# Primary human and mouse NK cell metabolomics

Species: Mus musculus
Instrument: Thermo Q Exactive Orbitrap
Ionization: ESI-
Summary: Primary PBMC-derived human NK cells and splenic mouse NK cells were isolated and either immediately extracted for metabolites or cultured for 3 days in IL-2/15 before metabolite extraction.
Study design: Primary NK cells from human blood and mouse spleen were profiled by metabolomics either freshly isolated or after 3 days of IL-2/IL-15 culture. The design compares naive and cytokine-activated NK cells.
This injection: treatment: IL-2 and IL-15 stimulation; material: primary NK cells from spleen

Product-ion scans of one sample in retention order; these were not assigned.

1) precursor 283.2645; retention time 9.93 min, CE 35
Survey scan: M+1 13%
[283.2644,999] [91.0794,113] [84.7386,68] [136.6012,68] [217.2913,64] [217.2457,64] [150.5247,61] [56.1779,58] [91.7732,56] [64.1629,55] [72.3457,54]

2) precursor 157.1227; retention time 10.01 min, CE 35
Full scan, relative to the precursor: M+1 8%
[157.1228,999] [113.0597,89] [90.9703,51] [94.9795,26] [74.9928,17] [124.8483,17] [113.0955,14] [61.0829,12]

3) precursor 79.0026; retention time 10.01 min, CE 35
[60.9920,999]

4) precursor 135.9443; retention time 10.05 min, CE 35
[109.9411,999] [135.9442,669] [102.1628,44] [55.7229,42]

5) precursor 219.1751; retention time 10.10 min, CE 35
[219.1754,999] [57.0335,67] [91.0776,44] [144.8934,33] [166.1413,33]

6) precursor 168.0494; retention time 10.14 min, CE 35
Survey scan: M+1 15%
[168.0489,999] [81.9520,411] [153.0058,139] [125.0962,113] [78.9699,66]

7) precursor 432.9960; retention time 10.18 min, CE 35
[60.9920,999]

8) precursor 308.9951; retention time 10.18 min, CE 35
[60.9920,999]

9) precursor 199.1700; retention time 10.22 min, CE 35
[199.1698,999] [128.9963,525] [58.9927,163] [68.9945,150] [91.0773,130] [146.9864,80] [129.0728,54] [149.1539,53] [138.0779,46] [137.0978,45] [60.0533,40]

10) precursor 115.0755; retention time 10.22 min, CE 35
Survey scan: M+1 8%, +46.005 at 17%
[115.0756,999] [71.0491,406] [97.0288,95] [71.0128,82] [59.0127,46]

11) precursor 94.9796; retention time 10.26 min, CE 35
[76.9690,999] [94.9796,282]

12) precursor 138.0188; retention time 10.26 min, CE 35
[138.0188,999] [111.9365,395] [108.0206,260] [94.9798,84] [79.9561,73] [94.0658,59] [94.9921,57] [125.9300,53] [100.0161,48]

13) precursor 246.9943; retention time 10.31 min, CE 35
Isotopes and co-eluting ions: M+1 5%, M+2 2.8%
[60.9920,999]

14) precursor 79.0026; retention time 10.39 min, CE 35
[60.9920,999]

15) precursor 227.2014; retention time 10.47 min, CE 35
[227.2020,999] [194.0826,92] [91.0770,86] [175.8463,77] [173.8869,74] [107.0010,71] [100.8702,66]

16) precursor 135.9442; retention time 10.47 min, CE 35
[109.9411,999] [135.9444,649] [88.3154,46] [86.8252,41]

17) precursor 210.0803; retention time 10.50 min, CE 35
[166.0537,999] [192.9036,88] [91.0787,72] [79.9567,65]

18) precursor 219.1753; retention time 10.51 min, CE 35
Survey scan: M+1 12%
[219.1751,999] [91.0760,70] [157.0869,65] [87.0076,55] [98.1118,54] [93.0156,52] [152.9729,50] [57.0333,48]

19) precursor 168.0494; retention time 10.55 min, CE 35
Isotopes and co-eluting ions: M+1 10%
[168.0487,999] [81.9521,425] [82.9601,65] [65.0054,58] [77.0842,56] [58.9021,55]

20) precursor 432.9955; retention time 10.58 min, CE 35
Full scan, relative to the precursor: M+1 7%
[60.9920,999]

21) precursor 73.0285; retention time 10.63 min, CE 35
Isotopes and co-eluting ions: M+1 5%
[73.0284,999] [61.8870,17]

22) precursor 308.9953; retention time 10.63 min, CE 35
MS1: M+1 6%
[60.9920,999]

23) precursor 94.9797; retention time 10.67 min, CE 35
[76.9690,999] [94.9796,291]

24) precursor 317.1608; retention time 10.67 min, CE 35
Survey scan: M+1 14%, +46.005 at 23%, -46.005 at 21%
[91.0775,999] [87.0079,821] [184.2190,522] [113.0601,515] [179.9438,494] [67.9341,463]

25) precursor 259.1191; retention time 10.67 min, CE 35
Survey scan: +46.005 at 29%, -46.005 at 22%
[87.0079,999] [78.9582,479] [91.0796,377] [88.0887,357]

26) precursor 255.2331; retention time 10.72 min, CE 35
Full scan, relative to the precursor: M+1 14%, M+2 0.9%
[255.2332,999] [91.0775,15] [127.1437,12] [158.8419,12] [121.0193,11] [60.0212,10] [62.0604,9]

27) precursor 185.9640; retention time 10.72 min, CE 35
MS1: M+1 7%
[60.9919,999] [61.9955,619] [91.0774,506] [64.9022,339]

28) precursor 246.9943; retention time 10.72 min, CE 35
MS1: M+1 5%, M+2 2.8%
[60.9920,999]

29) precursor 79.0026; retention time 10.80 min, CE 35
[60.9920,999]

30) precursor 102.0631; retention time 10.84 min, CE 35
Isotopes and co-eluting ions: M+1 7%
[102.0631,999] [60.9920,705] [57.0335,91] [91.0758,53] [66.0258,41]

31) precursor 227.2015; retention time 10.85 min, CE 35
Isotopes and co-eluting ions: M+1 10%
[227.2015,999] [91.0786,113] [74.9565,67]

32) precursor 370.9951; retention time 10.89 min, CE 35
[60.9920,999]

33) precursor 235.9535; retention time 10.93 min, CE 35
[61.9872,999] [91.0749,97] [91.0801,95] [88.0911,45] [110.9925,45]

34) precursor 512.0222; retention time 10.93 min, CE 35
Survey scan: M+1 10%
[60.9920,999]

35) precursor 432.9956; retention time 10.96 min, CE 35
[60.9920,999]

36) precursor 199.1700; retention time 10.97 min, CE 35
[199.1702,999] [128.9961,437] [68.9946,133] [58.9927,132] [155.1073,62] [145.0419,44] [58.0888,40] [53.9382,33]

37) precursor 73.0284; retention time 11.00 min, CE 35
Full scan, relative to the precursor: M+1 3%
[73.0284,999] [53.4593,14] [54.1005,13] [50.8867,13] [50.2030,13]

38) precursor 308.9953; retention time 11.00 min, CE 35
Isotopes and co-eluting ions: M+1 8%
[60.9920,999]

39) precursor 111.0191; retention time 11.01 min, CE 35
[111.0190,999] [66.7183,56] [67.8265,54] [95.5926,45] [73.8018,44] [65.8700,44] [51.1908,40]

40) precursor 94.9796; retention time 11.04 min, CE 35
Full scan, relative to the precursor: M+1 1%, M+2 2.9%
[76.9689,999] [94.9796,283]

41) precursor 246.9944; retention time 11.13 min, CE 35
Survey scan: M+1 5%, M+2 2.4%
[60.9920,999]

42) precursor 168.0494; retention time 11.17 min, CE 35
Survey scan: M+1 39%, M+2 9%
[168.0490,999] [81.9521,368] [125.0959,140] [91.0764,78] [150.9379,69] [55.9098,58]

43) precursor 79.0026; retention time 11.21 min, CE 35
[60.9920,999]

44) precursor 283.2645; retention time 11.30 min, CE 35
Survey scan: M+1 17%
[283.2642,999] [111.7851,71] [86.5795,70] [91.0759,66] [130.2616,64] [103.1914,60] [101.8244,60]

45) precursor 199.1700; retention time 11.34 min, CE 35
[199.1699,999] [128.9958,491] [68.9946,129] [58.9928,127] [146.9860,49] [55.9127,41]

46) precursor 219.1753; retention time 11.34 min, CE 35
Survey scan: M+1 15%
[219.1754,999] [201.1121,64] [91.0768,61] [104.9875,50] [117.9014,44] [130.0072,43]

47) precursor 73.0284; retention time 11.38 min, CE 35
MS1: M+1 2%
[73.0284,999] [59.6675,17] [51.0349,13]

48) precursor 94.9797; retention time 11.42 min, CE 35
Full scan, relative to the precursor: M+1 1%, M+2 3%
[76.9690,999] [94.9797,295]

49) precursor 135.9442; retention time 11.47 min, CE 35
[109.9411,999] [135.9443,642] [87.4080,44] [122.9562,43]

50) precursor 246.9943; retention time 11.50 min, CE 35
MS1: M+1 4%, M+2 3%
[60.9920,999]

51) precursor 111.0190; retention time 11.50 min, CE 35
[111.0191,999] [71.5083,47] [78.0637,45] [55.5247,42] [74.8043,40] [63.2218,38] [56.2538,37]

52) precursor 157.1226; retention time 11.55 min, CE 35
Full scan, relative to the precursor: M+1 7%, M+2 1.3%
[157.1229,999] [90.9704,56] [113.0598,35] [74.9927,21] [94.9796,19] [80.0576,13] [73.0350,13] [57.0334,13]

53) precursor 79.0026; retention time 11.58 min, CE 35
[60.9920,999]

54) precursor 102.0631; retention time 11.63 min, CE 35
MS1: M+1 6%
[102.0631,999] [60.9919,502] [57.0334,105] [91.0780,59] [73.0283,58]

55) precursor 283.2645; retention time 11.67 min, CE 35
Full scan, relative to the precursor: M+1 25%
[283.2645,999] [109.4217,60] [234.5731,58] [124.2825,57] [102.3628,56] [129.9479,56] [106.6196,55] [68.7963,55] [175.0717,53]

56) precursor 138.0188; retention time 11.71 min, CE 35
[138.0188,999] [94.9799,540] [111.9365,344] [108.0203,249] [79.9562,214] [91.0761,121] [94.9923,75] [80.9640,67] [77.9102,47]

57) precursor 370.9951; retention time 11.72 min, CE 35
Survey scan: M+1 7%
[60.9920,999]

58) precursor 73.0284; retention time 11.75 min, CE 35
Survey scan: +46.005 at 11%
[73.0284,999] [59.5839,15] [50.4340,14] [61.6854,13] [55.0035,12] [53.1320,12]

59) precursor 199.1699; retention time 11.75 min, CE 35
[199.1701,999] [128.9960,551] [68.9946,151] [58.9927,86] [142.0645,58] [146.9873,56]

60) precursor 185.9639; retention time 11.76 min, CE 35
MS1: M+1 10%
[60.9920,999] [124.7084,426] [152.9585,412] [56.4423,378] [54.8787,349] [59.4221,326] [58.5204,320] [54.2537,271]

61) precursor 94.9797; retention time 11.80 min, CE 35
[76.9690,999] [94.9796,313]

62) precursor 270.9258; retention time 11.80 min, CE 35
[96.9591,999] [166.0539,153] [91.0761,135] [128.0432,109] [139.0021,100] [198.9542,98] [51.0019,62]

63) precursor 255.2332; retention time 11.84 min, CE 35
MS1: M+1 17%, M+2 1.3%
[255.2333,999] [71.8626,13] [86.5278,12] [102.3687,11] [116.4425,11] [57.9949,11] [54.5983,11] [51.6991,11] [75.3604,11] [66.6072,10]

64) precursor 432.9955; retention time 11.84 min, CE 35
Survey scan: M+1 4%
[60.9920,999] [91.0769,48]

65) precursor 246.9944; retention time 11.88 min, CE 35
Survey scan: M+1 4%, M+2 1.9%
[60.9920,999]

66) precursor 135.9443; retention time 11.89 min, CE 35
[109.9410,999] [135.9443,718] [73.3908,52] [65.5407,51] [74.2454,42] [64.8709,41]

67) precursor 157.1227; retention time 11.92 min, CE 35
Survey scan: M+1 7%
[157.1227,999] [113.0599,78] [90.9703,69] [74.9926,24] [113.0962,18] [91.0775,17] [81.8952,15]

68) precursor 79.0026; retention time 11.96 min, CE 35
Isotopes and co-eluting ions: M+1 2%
[60.9920,999]

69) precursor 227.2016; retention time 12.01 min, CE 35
[227.2020,999] [64.4810,62] [143.9166,62] [68.7545,57]

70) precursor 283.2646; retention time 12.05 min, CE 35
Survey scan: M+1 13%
[283.2644,999] [91.0779,93] [197.1427,74] [120.1861,67] [137.2552,66] [80.8572,56] [50.4457,55]

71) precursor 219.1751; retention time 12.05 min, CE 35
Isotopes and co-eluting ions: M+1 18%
[219.1753,999] [91.0803,50] [198.9493,47] [87.0081,42] [122.9061,42] [160.0401,42] [83.1066,36]

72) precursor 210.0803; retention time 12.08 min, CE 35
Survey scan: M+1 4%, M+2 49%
[166.0538,999] [91.0775,77] [192.9021,64] [167.8765,47]

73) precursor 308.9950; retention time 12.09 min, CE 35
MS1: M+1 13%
[60.9920,999]

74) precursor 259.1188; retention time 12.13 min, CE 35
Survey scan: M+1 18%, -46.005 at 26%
[87.0079,999] [259.1183,671] [91.0753,568] [252.1907,510] [99.0434,421] [59.9224,323]

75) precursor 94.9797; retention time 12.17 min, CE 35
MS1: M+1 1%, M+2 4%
[76.9690,999] [94.9796,309]

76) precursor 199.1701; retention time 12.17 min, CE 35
[199.1701,999] [128.9961,507] [68.9946,133] [58.9926,97] [146.9865,80] [143.1208,50] [62.0493,45] [68.9178,44]

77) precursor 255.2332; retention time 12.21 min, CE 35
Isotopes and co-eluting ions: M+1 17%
[255.2333,999] [94.0928,14] [91.0747,12]

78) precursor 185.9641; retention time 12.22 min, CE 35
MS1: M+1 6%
[60.9920,999] [115.9610,560] [158.2299,526] [68.4700,505] [52.5178,487] [150.2274,485] [113.3572,484] [53.7983,483] [57.6349,432] [64.6756,421] [50.5924,387] [59.1064,382]

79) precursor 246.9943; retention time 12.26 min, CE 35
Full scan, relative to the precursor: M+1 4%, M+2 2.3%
[60.9920,999]

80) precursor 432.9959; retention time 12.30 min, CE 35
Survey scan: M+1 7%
[60.9920,999] [91.0766,50]

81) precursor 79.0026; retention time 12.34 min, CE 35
[60.9920,999]

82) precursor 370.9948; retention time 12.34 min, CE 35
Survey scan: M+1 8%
[60.9920,999]

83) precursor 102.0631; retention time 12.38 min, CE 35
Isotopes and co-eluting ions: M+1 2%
[102.0632,999] [60.9920,642] [57.0335,53] [59.0241,41] [61.9590,37] [77.0670,35] [57.8880,34] [57.0382,31]

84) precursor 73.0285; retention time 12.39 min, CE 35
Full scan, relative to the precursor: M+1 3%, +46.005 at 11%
[73.0284,999] [72.3993,16]

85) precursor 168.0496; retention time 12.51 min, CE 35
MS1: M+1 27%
[168.0490,999] [81.9520,369] [150.9379,129] [157.1851,87] [94.9149,71]

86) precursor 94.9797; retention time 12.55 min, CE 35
[76.9689,999] [94.9796,320]

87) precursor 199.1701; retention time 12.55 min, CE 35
[199.1699,999] [128.9961,556] [68.9947,150] [58.9927,132] [155.1074,72] [180.9423,64]

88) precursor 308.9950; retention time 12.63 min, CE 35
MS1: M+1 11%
[60.9920,999]

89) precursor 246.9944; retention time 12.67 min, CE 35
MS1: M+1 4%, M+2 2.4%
[60.9920,999]

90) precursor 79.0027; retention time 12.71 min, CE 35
[60.9920,999]

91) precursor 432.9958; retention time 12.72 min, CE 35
[60.9920,999]
